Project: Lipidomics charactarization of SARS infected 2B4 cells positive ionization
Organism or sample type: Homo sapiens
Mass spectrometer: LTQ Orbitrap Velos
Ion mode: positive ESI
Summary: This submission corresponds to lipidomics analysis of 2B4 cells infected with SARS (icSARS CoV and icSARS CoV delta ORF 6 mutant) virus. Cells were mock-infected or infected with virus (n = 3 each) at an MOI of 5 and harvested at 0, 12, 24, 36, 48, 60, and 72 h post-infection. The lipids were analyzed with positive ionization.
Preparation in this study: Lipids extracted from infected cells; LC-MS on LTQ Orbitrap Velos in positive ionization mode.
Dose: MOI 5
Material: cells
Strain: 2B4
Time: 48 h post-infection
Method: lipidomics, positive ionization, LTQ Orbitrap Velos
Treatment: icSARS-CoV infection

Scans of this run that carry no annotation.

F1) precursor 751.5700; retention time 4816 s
277.3004 34.0
364.3838 83.4
365.3286 68.6
387.3555 28.7
388.3604 40.3
390.3119 32.3
391.4091 47.9
392.3407 33.2
393.3694 17.3
452.4627 23.1
480.6953 23.0
494.5733 19.3
538.7214 16.7
610.6493 31.0
627.6226 69.1
653.9222 17.3
708.7122 18.4
733.6572 100.0

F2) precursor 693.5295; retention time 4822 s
173.1494 14.9
184.1084 54.0
231.2436 19.5
233.0614 22.7
310.3636 28.7
323.7306 13.5
347.3305 21.2
479.5160 15.5
519.3770 17.8
531.9130 14.4
532.5940 15.9
548.2072 21.6
560.1745 14.8
628.5424 25.8
633.5410 24.1
647.5827 16.4
675.7211 100.0
676.6674 23.5

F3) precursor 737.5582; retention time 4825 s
184.1464 10.4
263.3008 100.0
451.4791 8.9
475.3234 17.2
517.5159 10.3
519.3688 20.6
568.9102 11.5
601.8257 17.8
607.2448 9.4
613.6348 40.6
650.6519 9.7
663.5043 12.9
664.5168 9.5
666.7919 10.3
669.4233 11.0
694.7441 12.3
702.6656 9.7
719.6825 70.6

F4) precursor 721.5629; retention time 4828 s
184.0048 52.1
185.0687 15.5
458.2307 8.5
469.1588 13.1
503.9481 7.8
580.3346 7.2
582.4711 12.4
595.3790 94.3
595.9812 8.0
597.4827 29.6
606.5004 100.0
645.4808 10.9
661.4406 42.5
679.4952 9.9
686.8525 7.7
703.5345 32.7
704.5638 65.9
705.2225 7.9

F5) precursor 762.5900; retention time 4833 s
184.0242 100.0
185.1050 25.4
186.1317 9.7
391.9969 2.5
415.0053 2.3
476.4587 4.4
519.5240 3.2
577.6533 40.4
589.5490 2.7
605.7745 3.1
621.7881 4.1
701.5021 2.2
703.5829 2.4
744.6778 14.9
745.5746 2.8

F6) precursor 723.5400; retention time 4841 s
360.2849 6.1
364.4361 15.9
365.3310 7.8
500.4891 4.2
570.5818 4.5
577.6301 4.3
589.3468 7.7
596.2969 5.5
597.5870 9.5
599.5892 100.0
600.7655 4.3
607.9949 6.3
625.6615 18.2
663.4198 6.9
665.7836 3.8
691.4437 5.5
705.9008 12.6
706.5736 4.3

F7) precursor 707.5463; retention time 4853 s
184.0581 100.0
185.0329 21.1
186.1399 4.1
242.0408 3.7
441.3333 3.5
455.3351 5.3
517.5081 4.8
533.4955 4.0
561.8910 9.5
580.5314 6.5
581.5072 19.6
592.4993 6.8
606.5077 3.1
620.8391 3.6
627.5193 3.0
636.6229 3.8
689.6304 22.5
695.6831 5.6

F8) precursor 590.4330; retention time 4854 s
189.1061 3.7
201.1792 3.7
205.1199 4.8
279.1013 3.6
286.1385 5.4
309.2291 5.6
321.3999 4.0
323.2506 3.7
336.3173 3.5
373.4339 3.1
389.3681 6.6
435.5131 3.9
454.3665 5.5
530.6809 5.5
555.5880 3.3
571.7243 11.4
572.6136 27.1
573.5480 100.0

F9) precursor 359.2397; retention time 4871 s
213.1848 13.3
235.2466 7.2
251.1558 7.2
256.3145 13.0
271.0934 5.1
275.1907 8.5
282.3508 6.5
289.2870 4.9
295.2158 8.6
299.2891 9.9
300.1893 5.6
303.2527 18.6
304.8368 5.2
307.1842 5.9
313.1885 15.0
317.0248 4.5
341.3961 100.0
342.2842 8.1

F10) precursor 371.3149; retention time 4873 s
111.0932 4.3
129.0308 32.6
147.0681 25.7
177.0778 3.0
241.1851 30.8
259.1850 100.0
268.3178 2.2
353.3534 5.9
355.1328 15.4

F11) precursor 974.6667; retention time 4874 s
305.0117 33.2
425.3223 56.0
481.4736 27.2
512.1749 28.4
615.5959 31.9
655.6720 100.0
675.7740 39.4
690.5331 68.9
699.5784 27.3
703.7953 60.1
705.5972 26.3
715.7150 28.3
756.6346 28.6
773.7238 36.3
837.4805 32.3
939.9551 27.7
957.1193 38.9
957.9265 26.0

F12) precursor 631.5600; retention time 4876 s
273.2683 20.4
291.3116 39.6
333.1641 11.0
341.3763 100.0
342.3676 32.6
346.2506 10.5
347.3167 41.2
361.3930 9.0
389.3345 9.7
395.4539 12.1
497.4408 38.4
532.5921 8.6
557.6107 16.8
570.5704 8.4
596.3113 18.4
612.7772 10.4
613.5930 14.2
614.6165 45.4

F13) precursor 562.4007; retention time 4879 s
134.9368 11.7
237.1766 7.3
264.2530 14.9
269.1996 15.6
287.1990 8.0
318.2484 11.1
321.3838 12.0
327.1260 7.6
340.3781 9.1
475.4694 8.2
478.5184 8.6
485.5387 7.1
502.4893 18.0
534.2125 10.3
544.5287 100.0
545.3939 60.7
550.2784 7.8
554.0019 7.1

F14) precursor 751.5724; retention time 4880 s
277.2473 33.3
361.4244 29.7
362.3776 63.1
364.2509 43.5
365.3840 47.1
387.3788 36.0
388.3641 34.9
390.3479 97.1
391.3029 46.1
392.3403 35.6
405.2708 15.1
467.4914 13.9
508.3226 15.8
610.7012 23.0
627.6508 100.0
653.7424 19.3
692.5605 16.3
733.7239 68.8

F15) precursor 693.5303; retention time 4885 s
184.1447 100.0
185.0771 42.3
240.8154 30.7
264.2903 14.0
309.3105 42.8
337.0293 13.9
385.7887 83.5
393.2391 19.8
439.2990 14.0
479.3645 14.3
578.3423 13.7
597.4720 24.7
609.7250 23.1
637.7545 17.6
647.5114 25.5
649.6063 14.3
675.6646 82.3
685.0396 17.9

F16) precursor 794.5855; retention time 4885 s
95.0853 4.8
123.1161 3.0
158.9442 2.8
176.1669 2.8
184.0731 100.0
195.7700 3.1
198.9737 11.6
226.7733 3.4
386.4232 3.1
420.9578 3.1
463.2097 3.5
486.2858 3.1
521.4535 5.5
523.4718 10.9
644.1198 3.5
654.2331 3.2
771.3841 3.5

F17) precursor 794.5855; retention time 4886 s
184.1255 28.1
437.3237 4.9
457.2744 7.5
459.4301 7.6
495.5276 20.4
509.5761 5.9
521.5213 36.0
523.4999 100.0
535.6320 17.8
537.5610 9.6
549.5341 35.3
551.5891 19.2
563.6428 7.6
577.7285 5.4
653.6031 28.1
735.6594 22.7
776.9097 10.2
777.8352 19.4

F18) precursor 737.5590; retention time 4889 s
263.3130 100.0
349.3705 10.2
449.4281 15.0
464.6651 10.4
466.5404 9.4
475.3522 15.1
519.4002 11.3
575.5244 10.2
591.7082 9.2
597.5444 10.8
601.5154 28.7
650.2480 9.8
663.5208 21.0
677.5291 12.9
691.7820 9.3
701.6055 19.8
702.6768 10.6
719.6283 30.9

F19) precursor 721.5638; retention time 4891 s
184.0520 51.5
185.1726 6.8
437.2247 4.2
469.2742 9.3
507.3571 4.1
575.3784 5.0
580.5388 4.3
591.5588 5.1
592.7099 7.5
595.3582 100.0
597.5235 24.3
605.4519 4.6
606.5518 46.4
661.5964 19.1
685.7342 4.1
702.3098 5.9
703.6363 14.8
704.6418 23.3

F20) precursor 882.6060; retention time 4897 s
283.0919 24.3
286.9639 39.0
577.7831 17.2
580.6351 20.8
581.5351 73.1
597.8481 24.2
599.5039 95.8
600.5706 59.6
609.6128 27.5
621.7085 37.6
622.6031 100.0
625.6425 58.2
626.7236 24.4
767.6546 14.8
795.5505 17.8
823.7202 26.9
864.7858 38.3
865.6223 22.0

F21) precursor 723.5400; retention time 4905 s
249.3062 7.7
299.2201 2.7
364.3492 13.3
365.2856 4.6
471.4713 3.0
519.4907 4.5
577.6816 3.2
597.5492 4.9
599.5386 100.0
627.7050 2.8
654.6038 3.3
662.4515 2.7
663.6530 5.2
664.5104 8.8
679.4921 4.6
691.4127 2.7
705.7405 12.5
706.8132 4.9

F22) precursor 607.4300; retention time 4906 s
137.0915 5.9
247.2551 5.2
249.3064 5.8
265.2497 23.3
266.2144 38.0
267.2356 36.1
268.2890 12.1
279.3406 4.4
321.3747 6.0
322.3020 9.2
483.9544 7.5
495.3528 21.0
532.6403 9.5
533.6064 6.2
551.3728 100.0
589.5607 7.5
590.5666 6.0
598.7349 13.0

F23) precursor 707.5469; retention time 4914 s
183.9922 100.0
185.0981 19.7
308.1412 4.1
529.3547 6.2
551.8309 4.9
561.6588 6.2
569.6953 4.7
571.9844 4.3
581.4666 9.5
583.5002 6.3
595.4817 6.4
606.4551 4.1
609.4939 4.9
633.6127 5.2
651.5986 5.2
661.5181 8.8
689.8996 12.7
690.5435 6.9

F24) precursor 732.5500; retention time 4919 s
184.0159 100.0
292.2333 2.2
392.4114 2.3
394.3449 3.0
591.6098 10.6
601.4947 2.1
608.6053 2.8
627.2494 2.7
634.5751 2.7
671.9634 2.0
714.3393 9.5
715.4224 7.5

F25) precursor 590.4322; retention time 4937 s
237.2710 3.7
238.2726 6.8
251.1576 7.1
255.2536 5.0
265.2107 6.7
283.2638 4.2
314.2263 3.6
334.3529 6.1
441.4793 4.4
447.2688 3.9
467.4251 5.3
513.4960 5.0
516.8422 4.8
529.7966 6.2
555.5168 8.2
572.6663 39.8
573.4438 100.0
574.4582 5.4

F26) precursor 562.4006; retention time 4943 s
237.3020 8.1
241.2281 9.1
247.2780 8.3
255.2622 13.7
279.2218 12.7
284.1123 12.7
298.2389 8.0
326.2892 8.2
338.3724 13.9
417.4265 11.3
434.4616 8.4
450.4935 10.9
502.5496 26.2
506.5142 10.2
509.4268 9.1
535.2891 12.1
544.5737 100.0
545.4880 41.5

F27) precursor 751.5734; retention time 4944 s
361.3777 20.3
364.2624 78.8
365.2861 50.5
370.0313 18.6
387.4016 36.4
388.3731 67.7
390.3041 37.8
391.4637 70.3
392.4059 19.8
393.4718 18.7
602.5743 19.1
610.6806 15.8
627.6860 81.4
663.4365 18.2
715.4763 17.0
733.2284 26.3
733.8321 100.0
734.9910 25.3

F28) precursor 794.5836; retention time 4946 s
95.0857 6.0
108.9362 3.0
126.1644 3.1
135.1145 3.5
148.8547 2.8
159.8524 3.3
178.8212 3.3
180.8519 3.0
184.0730 100.0
198.9745 15.5
437.1982 3.3
468.0780 3.0
521.4580 5.7
523.4695 11.7
535.4825 4.4
549.4894 6.0
585.3953 3.1
589.8847 3.1

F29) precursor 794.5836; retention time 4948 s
184.0207 33.5
199.0455 9.6
437.2375 8.3
457.1726 9.3
459.2853 7.3
495.5120 19.2
521.4592 47.0
522.6790 7.9
523.4788 100.0
535.5574 21.2
537.5434 16.7
549.5822 42.5
551.5830 15.9
577.7070 10.8
653.6333 42.4
735.6444 41.3
776.6042 12.2
777.7170 5.1

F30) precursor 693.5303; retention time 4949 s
184.1016 29.4
255.1031 39.1
261.1248 32.1
268.2921 29.5
310.2285 100.0
352.3459 29.6
370.4169 41.5
411.3565 52.4
434.3576 55.4
517.6931 33.7
546.6198 42.4
569.3713 31.6
610.4401 32.3
621.6256 65.1
629.7605 51.9
637.4891 47.3
675.4803 53.3
676.5411 29.9
